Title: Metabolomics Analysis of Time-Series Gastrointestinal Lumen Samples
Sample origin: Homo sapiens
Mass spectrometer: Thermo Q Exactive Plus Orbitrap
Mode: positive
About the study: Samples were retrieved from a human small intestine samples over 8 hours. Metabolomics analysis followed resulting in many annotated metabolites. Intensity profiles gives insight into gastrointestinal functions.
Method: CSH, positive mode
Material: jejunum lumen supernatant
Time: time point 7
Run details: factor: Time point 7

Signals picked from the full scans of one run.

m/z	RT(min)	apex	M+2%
135.1021	3.41	6.2e5	-
252.0467	3.41	9.8e4	-
196.2195	3.42	1.1e5	-
197.1683	3.42	1.1e5	-
199.1813	3.42	1.0e5	-
779.5640	3.43	2.3e5	-
925.5225	3.43	1.2e5	-
237.0775	3.43	9.7e4	-
214.1197	3.43	9.5e4	-
217.1057	3.44	1.4e5	-
723.6034	3.44	1.0e5	-
701.6214	3.45	2.4e5	-
746.6793	3.45	1.3e5	-
534.8748	3.45	1.3e5	-
458.4221	3.45	1.1e5	-
398.8991	3.45	1.0e5	-
220.9351	3.46	2.6e5	-
214.1164	3.46	1.6e5	-
225.2101	3.46	1.5e5	-
459.4171	3.46	2.0e5	-
196.1810	3.47	1.9e5	-
218.9207	3.47	1.5e5	-
196.2222	3.47	9.6e4	-
488.8747	3.48	1.2e5	-
568.4294	3.48	1.2e5	-
210.0592	3.48	1.0e5	-
214.0325	3.49	6.4e5	-
460.2710	3.49	9.9e4	-
449.3391	3.49	5.3e5	-
454.2948	3.50	3.1e5	-
214.1095	3.50	2.6e5	-
209.0817	3.50	2.1e5	-
549.2432	3.50	1.9e5	-
123.1018	3.50	1.1e5	-
121.0289	3.51	6.3e5	-
135.1020	3.51	6.1e5	-
481.2556	3.51	4.2e5	-
261.1496	3.51	3.6e5	-
819.5211	3.51	3.2e5	-
191.0710	3.51	2.7e5	-
123.0992	3.51	1.8e5	-
200.8831	3.51	1.7e5	-
685.2187	3.51	1.0e5	-
304.1781	3.52	2.8e5	-
637.3710	3.52	1.7e5	-
783.5772	3.53	3.9e5	-
388.3437	3.54	4.3e5	-
458.4223	3.54	3.3e5	-
472.4381	3.54	3.3e5	-
394.3038	3.54	2.9e5	-
626.3510	3.54	1.3e5	-
183.1945	3.54	1.1e5	-
294.9402	3.54	2.1e5	-
214.1165	3.54	1.3e5	-
447.4329	3.56	5.4e5	-
405.3857	3.56	4.4e5	-
461.4485	3.56	3.8e5	-
738.5094	3.56	2.4e5	-
217.1058	3.56	1.4e5	-
431.2400	3.56	1.1e5	-
139.1235	3.57	6.5e5	-
658.4451	3.57	2.4e5	-
750.6035	3.57	1.2e5	-
258.1508	3.57	9.6e4	-
395.3151	3.58	3.2e5	-
196.2201	3.58	1.2e5	-
580.4361	3.59	2.8e5	-
312.3275	3.59	1.3e5	-
398.8993	3.59	1.1e5	-
490.4277	3.60	1.3e5	-
414.8698	3.60	1.1e5	-
239.2257	3.61	1.2e5	-
456.8582	3.61	1.1e5	-
252.0469	3.61	1.1e5	-
738.5102	3.61	2.0e5	-
158.1910	3.61	9.9e4	-
158.0354	3.62	1.2e5	-
200.9530	3.62	1.1e5	-
278.8945	3.63	1.9e5	-
196.1622	3.63	1.5e5	-
198.1963	3.64	1.4e5	-
538.3888	3.64	1.3e5	-
215.1058	3.64	1.1e5	-
214.0679	3.64	1.8e5	-
488.8745	3.64	1.5e5	-
449.3247	3.66	1.8e5	-
608.8794	3.66	1.0e5	-
540.8915	3.67	1.4e5	-
144.9828	3.67	1.3e5	-
218.1524	3.67	9.7e4	-
214.0629	3.67	1.0e5	-
987.6937	3.68	2.7e5	33
158.0200	3.68	1.1e5	-
159.0273	3.68	1.1e5	-
197.1682	3.68	1.1e5	-
430.4270	3.69	4.1e5	-
407.3514	3.69	3.9e5	-
665.4032	3.69	3.3e5	-
592.4598	3.69	2.8e5	-
1171.8435	3.69	2.4e5	-
395.3690	3.69	2.3e5	-
613.3893	3.69	1.9e5	-
260.1523	3.69	1.1e5	-
213.2285	3.70	1.5e5	-
214.9578	3.70	1.4e5	-
312.3274	3.71	4.3e5	-
198.1964	3.71	1.4e5	-
624.4493	3.71	1.3e5	-
124.0874	3.73	1.4e5	-
451.3630	3.73	1.2e5	-
301.1956	3.74	1.7e5	-
214.0309	3.74	5.7e5	-
489.3148	3.74	2.9e5	-
241.1744	3.74	1.8e5	-
214.0679	3.74	1.8e5	-
357.3129	3.74	1.1e5	-
294.2440	3.74	1.0e5	-
236.1686	3.75	5.0e5	-
158.9647	3.75	2.7e5	-
576.4198	3.75	2.6e5	-
590.4353	3.75	2.5e5	-
534.3729	3.75	2.3e5	-
481.2861	3.75	2.1e5	-
425.4481	3.75	2.1e5	-
396.3964	3.75	1.9e5	-
439.4637	3.75	1.6e5	-
167.0347	3.75	1.4e5	-
506.3410	3.75	1.3e5	-
391.3157	3.75	1.3e5	-
210.1109	3.75	1.2e5	-
382.3805	3.76	5.2e5	-
216.9236	3.76	4.6e5	-
727.5654	3.76	4.2e5	-
140.0688	3.76	3.9e5	-
214.1444	3.76	3.7e5	-
198.1775	3.76	2.8e5	-
376.2991	3.76	2.4e5	-
532.3934	3.76	2.0e5	-
336.2523	3.76	1.8e5	-
196.1800	3.76	1.7e5	-
359.3284	3.76	1.4e5	-
466.3814	3.76	1.2e5	-
527.1904	3.76	1.1e5	-
459.2023	3.76	1.1e5	-
284.9113	3.76	1.1e5	-
196.1195	3.76	1.1e5	-
210.0591	3.76	1.1e5	-
214.1507	3.77	4.2e5	-
198.1961	3.77	1.4e5	-
702.2160	3.77	1.4e5	-
228.1971	3.77	1.0e5	-
218.9206	3.77	1.7e5	-
164.9307	3.77	1.3e5	-
703.2161	3.77	1.2e5	-
407.3874	3.77	1.0e5	-
423.3312	3.77	1.0e5	-
460.2711	3.78	9.8e4	-
442.4271	3.79	3.2e5	-
750.6033	3.79	1.5e5	-
214.1132	3.79	1.3e5	-
419.3512	3.80	4.2e5	-
243.9426	3.80	1.2e5	-
410.8578	3.80	1.1e5	-
804.5500	3.80	2.4e5	-
319.3373	3.80	1.3e5	-
214.1169	3.81	1.2e5	-
130.1617	3.81	1.2e5	-
158.0352	3.82	1.1e5	-
726.5153	3.83	1.2e5	-
422.8837	3.83	1.1e5	-
704.5329	3.83	1.0e5	-
803.5469	3.83	4.2e5	-
196.1599	3.83	1.6e5	-
180.1026	3.83	1.3e5	-
992.7435	3.85	2.0e5	-
714.5097	3.85	1.4e5	-
594.4513	3.85	1.3e5	-
436.3292	3.86	2.6e5	-
975.6937	3.86	1.6e5	-
710.5371	3.86	1.0e5	-
449.3392	3.87	3.4e5	-
653.4021	3.87	1.8e5	-
214.0644	3.87	1.6e5	-
383.3667	3.87	1.2e5	-
601.3889	3.87	1.2e5	-
214.1203	3.87	1.2e5	-
466.3816	3.87	1.1e5	-
281.2681	3.87	1.0e5	-
142.0043	3.87	3.2e5	-
997.6992	3.87	2.4e5	-
183.1945	3.87	1.1e5	-
159.0272	3.87	1.1e5	-
209.2020	3.87	9.8e4	-
502.3463	3.88	3.1e5	-
762.5073	3.88	3.1e5	-
603.4676	3.88	2.6e5	-
589.4516	3.88	2.5e5	-
547.4050	3.88	2.3e5	-
306.2805	3.88	1.5e5	-
302.1417	3.88	1.1e5	-
158.0353	3.88	1.0e5	-
784.4896	3.89	1.8e5	-
464.4327	3.89	1.0e5	-
1011.6209	3.90	1.2e5	-
463.3550	3.90	9.7e4	-
198.1964	3.90	1.3e5	-
187.0582	3.91	2.0e5	-
613.3885	3.91	1.0e5	-
214.1062	3.92	4.2e5	-
552.4053	3.92	1.0e5	-
460.3649	3.93	2.0e5	-
488.3962	3.93	1.5e5	-
258.1507	3.93	1.1e5	-
665.4024	3.93	1.1e5	-
987.6933	3.93	1.0e5	-
196.1810	3.93	1.8e5	-
173.0792	3.93	1.1e5	-
398.8990	3.93	1.1e5	-
520.4383	3.94	2.8e5	-
356.9107	3.94	2.6e5	-
352.8991	3.94	2.3e5	-
472.9040	3.94	2.1e5	-
215.1059	3.94	1.2e5	-
506.4224	3.95	3.6e5	-
214.1141	3.95	1.8e5	-
466.8868	3.95	1.4e5	-
217.1057	3.95	1.3e5	-
288.9232	3.96	5.3e5	-
362.9277	3.96	4.3e5	-
420.8866	3.96	2.3e5	-
346.8822	3.96	1.6e5	-
140.0688	3.96	1.2e5	-
498.9028	3.96	1.0e5	-
430.9153	3.96	4.6e5	-
488.8744	3.96	1.4e5	-
457.2733	3.96	1.3e5	-
456.8580	3.96	1.0e5	-
530.8628	3.96	9.9e4	-
598.8503	3.96	9.8e4	-
178.1234	3.97	1.3e5	-
237.0774	3.97	1.2e5	-
122.0969	3.97	1.0e5	-
424.8983	3.98	1.5e5	-
252.0467	3.98	1.2e5	-
460.2712	3.98	1.1e5	-
158.0196	3.98	9.4e4	-
213.2328	3.99	1.2e5	-
278.8944	3.99	1.8e5	-
540.8914	3.99	1.7e5	-
937.5829	4.00	1.7e5	-
534.8746	4.00	1.3e5	-
414.8701	4.00	1.2e5	-
140.9980	4.00	1.1e5	-
239.2257	4.01	1.1e5	-
608.8790	4.01	1.1e5	-
214.0679	4.02	2.0e5	-
214.1164	4.02	1.6e5	-
198.1971	4.02	1.4e5	-
456.4426	4.02	9.7e4	-
962.6761	4.03	3.3e5	30
214.1450	4.04	5.1e5	-
213.2287	4.05	1.9e5	-
214.9571	4.05	1.7e5	-
436.3291	4.05	1.6e5	-
615.4047	4.06	3.2e5	-
989.7097	4.06	1.4e5	-
196.1621	4.06	1.3e5	-
734.5350	4.06	1.0e5	-
657.3898	4.06	1.0e5	-
142.1596	4.06	9.7e4	-
735.4058	4.07	1.6e5	-
414.3021	4.07	1.2e5	-
337.2751	4.07	1.4e5	-
661.4017	4.07	1.3e5	-
210.0591	4.07	1.3e5	-
573.4899	4.07	1.2e5	-
422.3281	4.07	1.2e5	-
246.2441	4.07	1.0e5	-
1170.9170	4.08	1.3e5	-
990.7129	4.08	1.1e5	-
850.5470	4.08	1.0e5	-
214.1494	4.09	6.4e5	-
139.1235	4.09	5.8e5	-
475.4641	4.09	4.9e5	-
433.4167	4.09	4.7e5	-
489.4796	4.09	3.2e5	-
359.3284	4.09	1.1e5	-
198.1944	4.09	1.0e5	-
197.1682	4.10	1.1e5	-
196.1204	4.10	1.1e5	-
196.1620	4.11	1.5e5	-
142.0043	4.12	3.5e5	-
366.3745	4.13	3.9e5	-
214.0624	4.13	1.4e5	-
297.2914	4.13	1.3e5	-
159.0272	4.13	1.2e5	-
608.4677	4.13	5.4e5	-
214.0303	4.13	4.4e5	-
738.5081	4.13	2.0e5	-
124.0874	4.13	1.2e5	-
760.4889	4.14	1.7e5	-
214.0676	4.14	1.7e5	-
214.1164	4.14	1.3e5	-
158.0353	4.15	1.2e5	-
306.2807	4.15	1.1e5	-
135.1021	4.16	6.0e5	-
517.3463	4.16	4.2e5	-
562.4047	4.16	3.3e5	-
618.4674	4.16	3.0e5	-
604.4515	4.17	3.0e5	-
198.1787	4.17	1.8e5	-
196.1599	4.17	1.5e5	-
712.5544	4.18	1.8e5	-
214.1442	4.19	3.1e5	-
582.4389	4.20	1.7e5	-
214.0680	4.20	1.4e5	-
776.2349	4.20	1.1e5	38
566.4205	4.21	2.5e5	-
675.5463	4.22	4.3e5	-
786.5054	4.22	1.9e5	-
764.5229	4.22	1.9e5	-
526.4854	4.22	9.9e4	-
275.2788	4.24	1.2e5	-
803.5465	4.25	2.2e5	-
278.8945	4.25	1.7e5	-
346.8823	4.26	1.4e5	-
215.1058	4.27	1.1e5	-
362.9277	4.27	4.4e5	-
420.8867	4.27	2.4e5	-
196.1805	4.27	1.8e5	-
198.1971	4.27	1.5e5	-
601.4460	4.27	1.4e5	-
534.8746	4.27	1.4e5	-
488.8744	4.27	1.3e5	-
804.5505	4.27	1.3e5	-
466.8869	4.27	1.2e5	-
456.8582	4.27	1.1e5	-
414.8699	4.27	9.9e4	-
429.2418	4.28	6.2e5	-
216.9236	4.28	3.9e5	-
320.2574	4.28	2.7e5	-
225.2101	4.28	2.1e5	-
540.8916	4.28	1.6e5	-
252.0468	4.28	1.3e5	-
258.1508	4.28	1.3e5	-
173.0792	4.28	9.9e4	-
356.9107	4.29	2.5e5	-
352.8991	4.29	2.0e5	-
608.8790	4.29	1.2e5	-
297.2631	4.29	1.2e5	-
424.8985	4.30	1.5e5	-
200.1928	4.30	1.7e5	-
214.0646	4.30	1.4e5	-
214.1196	4.31	1.0e5	-
139.1235	4.32	6.2e5	-
198.1775	4.32	3.2e5	-
125.1078	4.33	3.6e5	-
605.3197	4.33	1.3e5	-
130.1617	4.33	1.1e5	-
281.2681	4.33	1.1e5	-
869.6519	4.34	5.4e5	-
530.4797	4.34	5.2e5	-
615.3477	4.34	3.6e5	-
537.3319	4.34	3.2e5	44
214.0293	4.34	3.2e5	-
751.3236	4.34	2.4e5	-
701.5620	4.34	2.1e5	-
516.4641	4.34	1.8e5	-
214.0678	4.34	1.7e5	-
609.3312	4.34	1.6e5	-
677.3186	4.34	1.4e5	-
541.3436	4.34	1.3e5	-
367.3779	4.34	1.1e5	-
564.3507	4.34	1.1e5	-
196.2216	4.34	9.9e4	-
120.0918	4.34	9.8e4	-
810.5762	4.34	3.2e5	-
710.4933	4.34	1.6e5	-
416.3751	4.34	1.4e5	-
298.2751	4.34	1.4e5	-
225.1969	4.34	1.4e5	-
158.1910	4.34	1.1e5	-
520.4382	4.34	9.8e4	-
224.2015	4.35	2.3e5	-
472.4743	4.35	1.8e5	-
436.3293	4.36	1.8e5	-
196.1599	4.36	1.6e5	-
870.6549	4.37	3.1e5	-
570.5117	4.37	1.7e5	-
140.9978	4.37	1.1e5	-
514.4849	4.39	1.3e5	-
469.3673	4.39	1.2e5	-
472.4380	4.40	3.7e5	-
449.3616	4.40	3.5e5	-
444.4064	4.40	3.0e5	-
427.3799	4.40	2.7e5	-
390.3380	4.41	5.1e5	-
453.3358	4.41	2.9e5	-
435.3960	4.41	2.8e5	-
356.9107	4.41	2.7e5	-
